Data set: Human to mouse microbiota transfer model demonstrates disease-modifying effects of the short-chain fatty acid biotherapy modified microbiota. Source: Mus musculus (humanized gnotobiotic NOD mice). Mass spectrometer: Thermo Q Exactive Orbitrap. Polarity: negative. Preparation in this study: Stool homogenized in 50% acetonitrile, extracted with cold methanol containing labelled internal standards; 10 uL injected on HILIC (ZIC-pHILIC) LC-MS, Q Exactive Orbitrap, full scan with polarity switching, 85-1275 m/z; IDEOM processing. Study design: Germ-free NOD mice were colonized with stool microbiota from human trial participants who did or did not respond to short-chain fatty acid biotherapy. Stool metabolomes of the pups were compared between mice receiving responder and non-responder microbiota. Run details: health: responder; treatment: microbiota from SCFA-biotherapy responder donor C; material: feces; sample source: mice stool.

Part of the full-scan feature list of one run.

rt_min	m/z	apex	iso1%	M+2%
4.94	393.2642	1.0e6	-	-
4.94	308.1135	9.1e5	-	-
4.94	490.2175	8.9e5	-	-
4.94	289.1656	8.9e5	-	-
4.94	349.0930	8.9e5	-	-
4.94	379.2117	8.4e5	-	-
4.94	333.1481	8.1e5	-	-
4.94	443.2273	7.9e5	-	-
4.94	202.5956	7.6e5	-	-
4.94	199.0974	7.2e5	-	-
4.94	232.0628	6.6e5	-	-
4.94	234.0773	6.4e5	-	-
4.94	261.1137	6.3e5	-	-
4.95	450.2241	2.6e6	-	-
4.95	115.0764	1.9e6	-	-
4.95	325.1410	1.5e6	-	-
4.95	327.1812	1.2e6	-	-
4.95	301.1648	1.2e6	-	-
4.95	228.1324	1.1e6	-	-
4.95	381.1914	1.1e6	-	-
4.95	367.1512	8.9e5	-	-
4.95	377.0873	8.8e5	-	-
4.95	316.1870	7.8e5	-	-
4.95	342.2005	7.7e5	-	-
4.95	215.1289	7.7e5	-	-
4.95	269.1395	7.4e5	-	-
4.95	315.1584	7.4e5	-	-
4.95	431.1820	7.3e5	-	-
4.95	348.1087	7.3e5	-	-
4.95	225.0769	7.1e5	-	-
4.95	213.1130	6.8e5	-	-
4.95	175.0975	6.5e5	-	-
4.95	267.0874	6.3e5	-	-
4.95	373.1865	6.0e5	-	-
4.97	595.2435	2.3e6	-	-
4.97	201.1131	1.4e6	-	-
4.97	404.1947	1.1e6	-	-
4.97	174.0972	1.1e6	-	-
4.97	200.0928	1.1e6	-	-
4.97	370.1969	4.8e5	-	-
4.98	295.1303	2.1e6	-	-
4.98	393.1667	1.6e6	-	-
4.98	209.1546	7.4e5	-	-
4.98	269.4619	7.3e5	-	-
4.98	357.2137	6.3e5	-	-
4.98	182.0822	5.9e5	-	-
5.00	309.0976	6.9e5	-	-
5.00	284.1139	6.4e5	-	-
5.00	279.1232	4.8e5	-	-
5.00	338.1722	4.6e5	-	-
5.01	371.2191	2.4e6	-	-
5.01	298.1166	2.2e6	-	-
5.01	349.2016	1.2e6	-	-
5.01	596.2407	1.1e6	-	-
5.01	465.2351	7.2e5	-	-
5.01	318.0983	6.8e5	-	-
5.01	292.1189	4.2e5	-	-
5.01	233.0930	3.4e5	-	-
5.03	185.1058	1.6e6	-	-
5.03	488.2395	1.2e6	-	-
5.03	279.0872	9.5e5	-	-
5.03	321.1459	6.9e5	-	-
5.03	125.0606	5.2e5	-	-
5.03	436.2064	4.8e5	-	-
5.03	339.1076	4.1e5	-	-
5.03	260.0926	3.7e5	-	-
5.04	253.1447	1.4e6	-	-
5.04	307.0830	8.4e5	-	-
5.04	421.1602	7.7e5	-	-
5.04	640.1592	6.7e5	-	-
5.04	406.1979	5.9e5	-	-
5.04	304.0830	5.7e5	-	-
5.04	322.1302	5.6e5	-	-
5.04	264.1241	4.8e5	-	-
5.04	291.0869	4.1e5	-	-
5.06	304.6144	9.6e5	-	-
5.06	158.0947	5.5e5	-	-
5.06	199.1085	5.4e5	-	-
5.06	277.1215	4.8e5	-	-
5.06	245.0483	4.8e5	-	-
5.06	337.1400	4.7e5	-	-
5.06	235.1704	3.8e5	-	-
5.06	287.0931	3.6e5	-	-
5.07	353.1723	1.9e6	26	-
5.07	278.1032	1.3e6	-	-
5.07	199.0887	6.4e5	-	-
5.07	265.0717	6.2e5	-	-
5.07	609.1450	5.9e5	-	-
5.07	407.1476	5.5e5	-	-
5.07	304.0686	5.2e5	-	-
5.07	292.0829	5.1e5	-	-
5.07	382.1944	4.5e5	-	-
5.07	251.1287	4.2e5	-	-
5.09	287.1504	1.1e6	-	-
5.09	270.0974	7.8e5	-	-
5.09	291.0536	7.3e5	-	-
5.09	329.0665	6.8e5	-	-
5.09	276.0881	6.7e5	-	-
5.09	237.0775	5.7e5	-	-
5.09	301.0738	4.9e5	-	-
5.09	387.1778	4.6e5	-	-
5.09	361.0928	4.5e5	-	-
5.09	254.0665	4.2e5	-	-
5.09	130.0872	3.4e5	-	-
5.10	303.0897	2.3e6	-	-
5.10	375.1775	2.0e6	29	-
5.10	293.0668	2.0e6	-	-
5.10	221.0277	1.4e6	-	-
5.10	299.1494	1.3e6	-	-
5.10	237.1243	1.1e6	-	-
5.10	287.0562	9.6e5	-	-
5.10	255.0510	8.9e5	-	-
5.10	240.0875	8.3e5	-	-
5.10	268.0825	8.1e5	-	-
5.10	281.0666	7.7e5	-	-
5.10	256.0822	7.3e5	-	-
5.10	349.0022	7.3e5	-	-
5.10	360.1087	6.2e5	-	-
5.10	263.0578	6.2e5	-	-
5.10	322.0933	5.9e5	-	-
5.10	283.0820	5.7e5	-	-
5.10	320.1138	5.7e5	-	-
5.10	321.0980	5.3e5	-	-
5.10	315.0511	4.9e5	-	-
5.10	353.0870	4.1e5	-	-
5.10	239.0928	3.6e5	-	-
5.10	340.1033	3.5e5	-	-
5.10	249.0420	2.8e5	-	-
5.10	269.0302	2.7e5	-	-
5.12	236.0563	2.6e6	-	-
5.12	224.0927	1.3e6	-	-
5.12	238.0719	1.2e6	-	-
5.12	208.0615	1.1e6	-	-
5.12	257.0669	1.1e6	-	-
5.12	367.1023	5.7e5	-	-
5.12	616.2212	4.7e5	-	-
5.12	206.0818	4.6e5	-	-
5.12	620.4235	4.2e5	-	-
5.12	349.0926	4.2e5	-	-
5.12	279.0515	4.0e5	-	-
5.12	355.1515	3.7e5	-	-
5.12	584.3553	3.6e5	-	-
5.13	347.1356	1.6e6	-	-
5.13	337.0920	9.2e5	-	-
5.13	311.0773	9.0e5	-	-
5.13	325.0930	8.5e5	-	-
5.13	288.0877	3.7e5	-	-
5.13	96.9696	3.6e5	-	-
5.13	364.1854	3.6e5	-	-
5.13	372.2168	3.6e5	-	-
5.13	215.1396	3.3e5	-	-
5.13	293.1152	3.3e5	-	-
5.15	254.1024	1.8e6	-	-
5.15	253.0714	1.6e6	-	-
5.15	639.1558	1.1e6	-	-
5.15	244.0824	1.0e6	-	-
5.15	378.1184	7.3e5	-	-
5.15	304.1338	4.6e5	-	-
5.15	290.1029	4.6e5	-	-
5.15	370.0960	4.4e5	-	-
5.15	290.1163	3.5e5	-	-
5.16	129.0556	1.7e6	-	-
5.16	252.0875	7.1e5	-	-
5.16	338.1241	4.7e5	-	-
5.16	237.0596	4.2e5	-	-
5.16	227.1386	3.0e5	-	-
5.16	272.1133	2.8e5	-	-
5.16	285.1119	2.8e5	-	-
5.16	295.0992	2.4e5	-	-
5.18	293.1507	8.1e5	-	-
5.18	491.3661	5.1e5	-	-
5.18	501.3580	4.6e5	-	-
5.18	355.1022	4.2e5	-	-
5.18	462.2987	3.6e5	-	-
5.19	209.0819	1.1e6	-	-
5.19	257.1393	6.5e5	-	-
5.19	209.0455	5.1e5	-	-
5.19	267.1234	3.3e5	-	-
5.19	284.0777	3.3e5	-	-
5.19	364.1395	3.3e5	-	-
5.19	143.0712	3.2e5	-	-
5.19	263.0702	3.0e5	-	-
5.19	213.0404	2.9e5	-	-
5.19	271.1190	2.7e5	-	-
5.21	256.0649	1.6e6	-	-
5.21	269.1024	9.2e5	-	-
5.21	138.0559	5.6e5	-	-
5.21	299.0560	5.4e5	-	-
5.21	172.1105	4.9e5	-	-
5.21	305.1058	4.1e5	-	-
5.21	207.0666	3.9e5	-	-
5.21	240.0597	3.8e5	-	-
5.21	291.6457	3.7e5	-	-
5.21	361.1621	2.7e5	-	-
5.22	294.0979	1.2e6	-	-
5.22	225.0880	5.2e5	-	-
5.22	226.1081	5.0e5	-	-
5.22	279.0994	4.2e5	-	-
5.22	224.0564	3.5e5	-	-
5.22	331.1515	3.2e5	-	-
5.22	125.0607	3.1e5	-	-
5.22	185.0818	2.8e5	-	-
5.24	114.0685	1.3e6	-	-
5.24	192.0665	6.6e5	-	-
5.24	350.1242	5.5e5	-	-
5.24	213.0768	5.5e5	-	-
5.24	286.0930	5.3e5	-	-
5.24	351.1564	5.1e5	-	-
5.24	164.0714	3.9e5	-	-
5.24	231.0874	3.2e5	-	-
5.24	237.0879	2.7e5	-	-
5.24	235.1702	2.7e5	-	-
5.24	512.2685	2.6e5	-	-
5.25	210.0770	8.2e5	-	-
5.25	341.0874	5.5e5	-	-
5.25	212.0926	5.3e5	-	-
5.25	554.1397	4.6e5	-	-
5.25	266.0669	4.4e5	-	-
5.25	300.1085	3.9e5	-	-
5.25	299.0760	3.9e5	-	-
5.25	374.0877	2.4e5	-	-
5.27	405.0494	6.4e5	-	-
5.27	271.0832	5.3e5	-	-
5.27	335.1254	3.9e5	-	-
5.27	302.1717	3.8e5	-	-
5.27	201.0767	3.2e5	-	-
5.27	465.2354	2.9e5	-	-
5.27	249.0770	2.4e5	-	-
5.28	315.1446	5.0e5	-	-
5.28	324.0803	4.7e5	-	-
5.28	181.0506	4.1e5	-	-
5.28	363.1468	3.9e5	-	-
5.28	367.2119	3.6e5	-	-
5.28	243.1596	3.4e5	-	-
5.28	467.1660	2.9e5	-	-
5.30	242.0905	1.5e6	-	-
5.30	195.0297	6.0e5	-	-
5.30	312.1084	3.6e5	-	-
5.30	298.0928	3.2e5	-	-
5.30	620.4238	2.6e5	-	-
5.30	273.0980	2.5e5	-	-
5.30	202.1083	2.4e5	-	-
5.30	346.0930	2.3e5	-	-
5.31	230.1031	4.0e5	-	-
5.31	169.0981	3.4e5	-	-
5.31	292.1184	3.0e5	-	-
5.31	284.2676	2.9e5	-	-
5.31	309.1459	2.9e5	-	-
5.33	324.1083	5.7e5	-	-
5.33	281.1019	3.3e5	-	-
5.33	273.1344	3.0e5	-	-
5.33	278.0668	2.9e5	-	-
5.34	158.0947	3.0e5	-	-
5.36	298.0695	4.0e5	-	-
5.36	380.1343	3.1e5	-	-
5.36	283.1192	2.6e5	-	-
5.36	247.1550	2.6e5	-	-
5.36	116.0715	2.2e5	-	-
5.38	281.0456	5.1e5	-	-
5.38	225.1607	3.3e5	-	-
5.38	361.1398	2.6e5	-	-
5.38	141.0556	2.2e5	-	-
5.39	123.9019	8.8e5	-	-
5.39	196.0977	2.9e5	-	-
5.39	287.0930	2.7e5	-	-
5.41	260.1138	8.0e5	-	-
5.41	235.1702	2.6e5	-	-
5.41	161.0454	2.5e5	-	-
5.42	125.8997	5.1e5	-	-
5.42	339.1072	3.2e5	-	-
5.44	223.1087	4.2e5	-	-
5.44	168.0665	2.5e5	-	-
5.45	597.1449	4.2e5	-	-
5.45	316.1352	3.1e5	-	-
5.45	188.0928	2.3e5	-	-
5.47	333.1913	2.6e5	-	-
5.48	280.1184	3.1e5	-	-
5.48	377.1360	2.6e5	-	-
5.48	314.1098	2.4e5	-	-
5.48	197.0931	2.3e5	-	-
5.50	307.0714	8.8e5	-	-
5.50	304.1178	3.0e5	-	-
5.50	102.0640	2.6e5	-	-
5.50	353.0485	2.3e5	-	-
5.50	156.0666	2.3e5	-	-
5.50	343.1514	2.3e5	-	-
5.51	351.1076	2.7e5	-	-
5.51	324.6338	2.6e5	-	-
5.51	219.1236	2.2e5	-	-
5.53	308.0765	3.7e5	-	-
5.53	338.0879	2.6e5	-	-
5.53	284.6474	2.3e5	-	-
5.53	301.0023	2.2e5	-	-
5.56	303.0724	2.8e5	-	-
5.56	216.0874	2.5e5	-	-
5.56	114.0559	2.3e5	-	-
5.57	310.1290	2.5e5	-	-
5.59	380.0988	2.9e5	-	-
5.59	113.0607	2.4e5	-	-
5.59	315.0713	2.3e5	-	-
5.59	199.1338	2.2e5	-	-
5.60	319.1319	2.8e5	-	-
5.60	318.0665	2.6e5	-	-
5.60	250.6590	2.4e5	-	-
5.62	301.0727	2.5e5	-	-
5.63	302.1479	4.0e5	-	-
5.63	425.2180	3.3e5	-	-
5.63	351.2173	2.3e5	-	-
5.65	367.2122	2.5e5	-	-
5.66	314.0682	2.6e5	-	-
5.66	229.1082	2.3e5	-	-
5.66	349.0591	2.3e5	-	-
5.66	291.0867	2.2e5	-	-
5.68	166.0544	1.2e6	-	-
5.68	222.0887	2.8e5	-	-
5.68	216.0876	2.4e5	-	-
5.69	315.0984	6.6e5	-	-
5.69	228.0508	2.2e5	-	-
5.71	265.0918	6.5e5	-	-
5.72	189.0767	5.2e5	-	-
5.72	278.0669	2.3e5	-	-
5.74	263.0572	3.1e5	-	-
5.77	323.1408	3.2e5	-	-
5.77	184.9679	3.0e5	-	-
5.77	159.0298	2.3e5	-	-
5.82	255.0662	1.2e6	-	-
5.82	144.0453	6.6e5	-	-
5.83	267.0298	2.2e6	17	-
5.83	94.9805	1.6e6	-	-
5.83	301.0563	7.3e5	-	-
5.83	287.1281	5.0e5	-	-
5.83	231.0511	4.3e5	-	-
5.83	283.0627	2.9e5	-	-
5.83	335.0772	2.7e5	-	-
5.83	153.0192	2.6e5	-	-
5.83	446.1563	2.5e5	-	-
5.83	333.0280	2.3e5	-	-
5.85	112.9855	1.5e6	-	-
5.85	299.1278	4.8e5	-	-
5.85	393.1906	3.0e5	-	-
5.86	310.0924	7.5e5	-	-
5.86	229.1556	5.7e5	-	-
5.86	261.0764	2.5e5	-	-
5.86	363.0712	2.4e5	-	-
5.86	273.0984	2.4e5	-	-
5.86	171.0298	2.3e5	-	-
5.88	305.1255	1.2e6	31	-
5.88	203.1286	9.2e5	-	-
5.88	115.0763	7.9e5	-	-
5.88	163.0397	4.7e5	-	-
5.88	305.0871	2.7e5	-	-
5.88	87.0086	2.7e5	-	-
5.88	249.1490	2.6e5	-	-
5.88	150.0195	2.4e5	-	-
5.88	210.0411	2.4e5	-	-
5.89	295.6089	2.2e6	39	-
5.89	289.1107	2.1e6	-	-
5.89	377.1962	8.4e5	-	-
5.89	291.1435	7.8e5	-	-
5.89	285.0597	6.2e5	-	-
5.89	243.0511	5.5e5	-	-
5.89	297.0609	4.7e5	-	-
5.89	297.0975	4.4e5	-	-
5.89	592.2245	3.6e5	-	-
5.89	364.1039	3.1e5	-	-
5.89	338.0887	3.0e5	-	-
5.89	371.0973	2.9e5	-	-
5.89	152.0351	2.7e5	-	-
5.89	116.0715	2.5e5	-	-
5.89	249.0420	2.5e5	-	-
5.89	285.1116	2.4e5	-	-
5.89	528.2627	2.4e5	-	-
5.89	211.0719	2.3e5	-	-
5.89	233.0457	2.2e5	-	-
5.91	343.2122	2.6e6	22	-
5.91	323.0767	2.3e6	-	-
5.91	250.1573	2.0e6	45	-
5.91	501.3219	1.6e6	27	-
5.91	530.2788	1.6e6	31	-
5.91	540.2559	1.2e6	30	-
5.91	267.0508	1.1e6	-	-
5.91	423.1764	1.1e6	-	-
5.91	242.1061	9.2e5	-	-
5.91	349.1385	8.3e5	-	-
5.91	637.3079	7.9e5	43	-
5.91	381.1910	7.9e5	-	-
5.91	225.1134	7.5e5	-	-
5.91	258.0844	7.0e5	-	-
5.91	172.1105	5.7e5	-	-
5.91	201.1134	5.3e5	-	-
5.91	207.0862	4.3e5	-	-
5.91	236.0923	4.2e5	-	-
5.91	193.0507	3.8e5	-	-
5.91	307.0839	3.6e5	-	-
5.91	351.1079	3.2e5	-	-
5.91	206.0821	3.1e5	-	-
5.91	182.0822	3.1e5	-	-
5.91	229.1192	3.0e5	-	-
5.91	215.0925	2.8e5	-	-
5.91	364.1393	2.6e5	-	-
